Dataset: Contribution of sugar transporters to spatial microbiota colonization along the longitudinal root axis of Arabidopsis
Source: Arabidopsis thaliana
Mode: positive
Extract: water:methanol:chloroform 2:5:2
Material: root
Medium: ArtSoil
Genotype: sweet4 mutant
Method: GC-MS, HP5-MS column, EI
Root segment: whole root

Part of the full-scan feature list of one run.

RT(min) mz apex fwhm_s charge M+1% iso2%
16.24 265.1 4.0e4 2 1 26 -
16.24 319.1 3.9e4 2 - - -
16.24 204.1 3.5e4 2 - - -
16.26 355.1 8.9e4 2 1 36 25
16.26 221.1 4.5e4 2 1 24 14
16.26 281.0 4.5e4 2 1 30 19
16.44 205.1 2.2e4 2 1 21 -
16.44 319.2 3.7e4 2 1 31 16
16.86 337.2 2.5e4 1 1 31 -
16.97 333.1 5.1e4 2 1 32 18
16.99 357.2 2.8e4 2 1 31 12
17.05 117.0 6.4e5 2 1 10 4
17.05 73.1 3.4e5 2 1 11 -
17.05 129.0 2.6e5 2 1 14 -
17.05 145.1 2.6e5 2 1 14 -
17.05 75.0 2.5e5 2 1 7 7
17.05 131.0 9.6e4 2 - - -
17.05 201.1 9.3e4 2 1 21 7
17.05 133.0 8.4e4 2 - - -
17.05 69.1 5.0e4 2 - - -
17.05 83.1 3.5e4 2 - - -
17.05 98.1 2.7e4 2 - - -
17.05 81.1 2.5e4 2 - - -
17.06 341.3 8.6e5 2 1 28 7
17.06 132.0 3.7e5 2 - - -
17.06 356.3 1.2e5 2 1 29 8
17.06 313.2 5.3e4 2 1 29 -
17.06 297.3 4.8e4 1 1 28 -
17.06 97.1 3.4e4 2 - - -
17.06 116.1 3.3e4 2 - - -
17.06 185.1 3.3e4 2 1 17 -
17.06 187.1 3.1e4 2 - - -
17.06 257.2 3.0e4 2 1 26 7
17.06 95.1 2.8e4 2 - - -
17.06 159.1 2.8e4 2 1 17 7
17.06 143.0 2.3e4 2 - - -
17.09 243.1 4.2e4 3 - - -
17.09 191.1 2.9e4 2 1 20 16
17.10 299.1 8.7e4 2 1 25 15
17.10 227.0 7.1e4 2 1 21 12
17.10 315.1 5.3e4 2 1 28 28
17.10 211.0 4.7e4 2 1 16 -
17.12 156.1 3.8e4 2 1 21 11
17.12 183.1 3.0e4 2 1 20 -
17.12 414.2 2.1e5 2 1 36 17
17.12 242.1 6.5e4 2 - - -
17.12 325.1 3.1e4 2 1 33 -
17.12 128.1 2.9e4 1 - - -
17.20 333.1 5.1e4 2 - - -
17.20 103.1 2.4e4 2 1 15 -
17.20 334.1 2.1e4 2 - - -
17.29 207.0 2.3e4 2 1 24 13
17.29 429.1 6.7e4 2 1 43 -
17.29 355.1 6.5e4 2 1 36 25
17.29 73.1 5.6e4 2 1 10 -
17.29 221.1 5.0e4 2 1 23 13
17.29 281.0 3.8e4 2 1 29 21
17.38 218.1 2.7e4 2 1 22 11
17.83 315.1 2.2e4 2 1 33 15
17.92 299.1 8.0e4 2 1 24 15
17.92 73.1 7.9e4 2 1 9 -
17.92 387.2 5.9e4 2 1 35 22
17.92 247.1 2.7e4 2 1 22 11
17.92 217.1 2.5e4 2 - - -
17.92 315.1 2.5e4 2 1 26 15
18.24 73.1 6.8e4 2 1 10 -
18.24 281.0 5.9e4 2 1 26 18
18.24 355.1 5.7e4 2 1 38 24
18.24 221.1 5.6e4 2 1 25 14
18.24 429.1 5.5e4 2 1 42 -
18.24 207.0 3.0e4 2 1 24 14
18.24 503.1 2.6e4 2 - - -
18.25 217.1 2.3e4 3 1 25 14
18.56 318.1 2.9e4 2 1 33 16
19.01 204.1 7.9e4 2 1 22 10
19.04 217.1 2.7e4 3 - - -
19.13 221.1 6.4e4 2 1 24 14
19.13 73.1 6.1e4 3 1 10 -
19.13 207.0 3.4e4 2 1 23 14
19.13 355.1 8.4e4 2 1 38 24
19.13 281.0 5.5e4 2 1 31 19
19.13 429.1 4.1e4 2 1 44 -
19.51 186.1 2.9e4 2 1 16 8
19.96 217.1 1.7e6 2 1 24 11
19.96 73.1 1.0e6 2 1 9 10
19.96 147.1 6.6e5 2 1 16 14
19.96 169.1 5.1e5 2 1 16 8
19.96 243.1 3.7e5 2 1 23 29
19.96 103.1 3.6e5 2 1 10 5
19.96 319.2 3.5e5 2 - - -
19.96 129.0 3.4e5 2 1 14 20
19.96 191.1 2.6e5 2 1 20 10
19.96 205.1 1.5e5 2 1 25 -
19.96 189.1 1.2e5 2 1 22 -
19.96 229.1 1.0e5 2 - - -
19.96 257.1 1.0e5 2 1 26 -
19.96 231.1 9.5e4 2 - - -
19.96 157.1 8.2e4 2 1 16 15
19.96 117.0 8.1e4 2 1 11 13
19.96 321.2 6.2e4 2 1 26 8
19.96 143.1 6.0e4 2 1 15 -
19.96 155.1 5.5e4 2 - - -
19.96 203.1 5.4e4 2 - - -
19.96 247.1 3.7e4 2 1 21 14
19.96 306.1 3.4e4 2 - - -
19.96 293.1 3.2e4 2 1 24 -
19.96 241.1 3.2e4 2 - - -
19.96 233.1 2.9e4 2 - - -
19.96 101.0 2.3e4 2 - - -
19.96 142.1 2.2e4 2 - - -
19.96 227.1 2.2e4 2 - - -
19.96 361.2 5.3e6 2 1 36 17
19.96 437.2 9.5e5 2 1 39 21
19.96 271.1 7.0e5 2 1 24 11
19.96 451.3 4.0e5 2 1 42 22
19.96 331.2 1.7e5 2 1 33 23
19.96 204.1 1.6e5 2 - - -
19.96 230.1 1.4e5 2 - - -
19.96 320.2 1.4e5 2 - - -
19.96 221.1 1.3e5 2 1 24 14
19.96 133.0 8.9e4 2 1 14 12
19.96 305.1 6.9e4 2 - - -
19.96 259.1 6.2e4 2 1 25 12
19.96 207.0 6.1e4 2 1 21 12
19.96 291.1 5.1e4 2 - - -
19.96 345.1 5.0e4 2 1 36 -
19.96 215.1 5.0e4 2 - - -
19.96 450.3 4.5e4 2 - - -
19.96 347.1 3.8e4 2 1 34 24
19.96 232.1 3.2e4 2 - - -
19.96 295.1 3.0e4 2 1 31 22
19.96 435.2 2.8e4 2 - - -
19.96 183.0 2.5e4 2 1 16 -
19.96 69.0 2.1e4 2 - - -
19.97 355.1 1.0e5 2 1 36 23
19.97 429.1 7.3e4 2 1 43 -
19.97 281.0 6.2e4 2 1 29 20
19.97 431.1 2.3e4 2 1 37 -
20.10 239.2 2.6e4 2 1 18 4
20.57 185.1 5.3e4 2 1 12 -
20.58 361.2 3.3e4 2 1 31 18
20.67 204.1 4.3e4 2 1 24 9
20.67 361.2 3.5e4 2 1 36 17
20.67 217.1 2.8e4 3 - - -
20.74 73.1 5.8e4 3 1 10 -
20.74 221.1 7.3e4 2 1 21 13
20.74 355.1 6.9e4 2 1 37 25
20.74 281.0 6.3e4 2 1 28 17
20.74 429.1 6.0e4 2 1 46 28
20.74 295.1 2.5e4 2 1 33 19
20.74 503.2 2.2e4 2 1 53 -
21.12 267.2 2.5e4 2 1 23 -
21.20 267.2 3.1e4 3 - - -
21.22 148.0 2.5e4 3 - - -
21.40 204.1 5.5e4 2 1 24 11
21.40 239.1 2.5e4 2 1 16 6
21.47 221.1 6.6e4 2 1 23 14
21.47 73.1 5.4e4 3 - - -
21.47 355.1 7.0e4 2 1 34 24
21.47 281.0 5.6e4 2 1 29 18
21.47 429.1 4.6e4 2 1 45 -
21.47 295.1 2.4e4 2 1 31 21
21.61 204.1 8.1e4 2 1 21 10
21.62 217.1 4.5e4 3 - - -
21.62 191.1 3.3e4 2 1 18 -
21.95 324.2 1.9e5 2 1 28 11
21.95 73.1 1.7e5 2 1 9 -
21.95 361.2 1.7e5 1 1 32 16
21.95 217.1 1.3e5 2 1 24 15
21.95 169.1 5.1e4 1 1 17 11
21.95 129.0 4.9e4 2 1 15 -
21.95 271.1 4.8e4 2 1 23 14
21.95 243.1 4.7e4 2 1 23 29
21.95 103.0 3.8e4 2 1 14 11
21.95 205.1 2.5e4 2 - - -
21.95 309.1 2.3e4 2 1 33 15
21.95 450.2 3.9e4 1 1 44 22
21.99 204.1 2.4e5 2 1 21 9
21.99 191.1 4.5e4 2 1 19 -
22.15 355.1 7.2e4 2 1 35 23
22.15 221.1 6.6e4 2 1 24 14
22.15 281.0 5.9e4 2 - - -
22.15 295.1 2.3e4 2 1 31 21
22.16 429.1 4.7e4 2 1 46 -
22.88 281.0 4.2e4 3 1 30 19
22.88 355.1 4.1e4 2 1 38 25
22.88 221.1 4.1e4 2 1 24 16
22.88 429.1 2.8e4 2 - - -
23.06 297.1 2.5e4 2 1 26 -
23.32 129.1 3.6e4 2 - - -
23.33 382.4 3.4e4 2 1 30 7
23.33 343.3 3.3e4 2 1 29 7
23.52 83.1 5.2e4 2 1 10 -
23.52 129.1 4.0e4 2 - - -
23.52 255.2 3.7e4 2 1 23 17
23.52 394.4 3.0e4 2 1 36 8
23.52 133.1 2.3e4 3 - - -
23.52 69.1 2.2e4 2 - - -
23.52 484.5 3.0e4 2 1 42 11
23.68 217.1 4.3e4 3 - - -
23.68 73.1 5.7e4 4 - - -
23.68 393.2 3.2e4 2 1 41 19
23.71 221.1 3.3e4 3 1 25 -
23.71 355.1 3.1e4 3 1 34 23
23.71 429.1 2.1e4 3 1 44 -
23.92 123.1 2.5e4 2 1 16 -
23.92 83.1 2.2e4 2 - - -
23.92 177.1 2.2e4 2 - - -
23.92 396.4 2.5e5 2 1 33 6
23.92 357.4 2.3e5 2 1 28 4
23.92 129.1 2.2e5 2 1 17 21
23.92 145.1 7.5e4 2 - - -
23.92 121.1 7.4e4 2 - - -
23.92 73.1 7.4e4 3 - - -
23.92 95.1 7.0e4 2 - - -
23.92 356.3 6.5e4 2 - - -
23.92 119.1 6.0e4 2 - - -
23.92 107.1 5.9e4 2 - - -
23.92 75.0 5.9e4 3 1 11 -
23.92 159.1 5.4e4 2 - - -
23.92 81.1 5.2e4 2 1 12 -
23.92 161.1 5.2e4 2 - - -
23.92 133.1 5.1e4 2 - - -
23.92 105.1 4.6e4 2 - - -
23.92 109.1 4.6e4 2 - - -
23.92 217.1 4.4e4 3 - - -
23.92 163.1 4.3e4 2 1 17 23
23.92 135.1 4.1e4 2 - - -
23.92 213.1 3.7e4 2 - - -
23.92 149.1 3.6e4 2 1 15 -
23.92 143.1 3.6e4 2 - - -
23.92 120.1 3.6e4 2 - - -
23.92 93.1 3.5e4 2 - - -
23.92 71.1 3.5e4 2 1 11 -
23.92 173.1 3.3e4 2 - - -
23.92 85.1 3.3e4 2 1 8 -
23.92 69.1 3.1e4 2 - - -
23.92 79.1 2.9e4 3 - - -
23.92 91.1 2.9e4 2 - - -
23.92 111.1 2.7e4 2 1 11 21
23.92 203.2 2.5e4 2 - - -
23.92 146.1 2.5e4 2 - - -
23.92 97.1 2.5e4 2 1 14 -
23.92 148.1 2.4e4 3 - - -
23.92 175.1 2.3e4 2 1 21 -
23.92 155.1 2.2e4 2 - - -
23.92 117.1 2.1e4 2 - - -
23.93 486.5 1.0e5 2 1 40 11
23.93 381.4 1.0e5 2 1 31 7
23.93 255.2 6.4e4 2 1 24 9
23.93 275.3 4.8e4 2 1 21 4
23.93 160.1 4.3e4 2 - - -
23.93 471.4 3.2e4 2 1 38 11
24.68 221.1 2.7e4 3 1 22 15
24.68 437.2 2.5e4 3 1 42 24
24.68 361.2 1.2e5 3 1 33 16
24.68 217.1 6.5e4 3 1 26 12
24.68 73.1 5.5e4 4 - - -
24.68 204.1 4.3e4 3 - - -
24.68 355.1 2.1e4 3 1 35 26
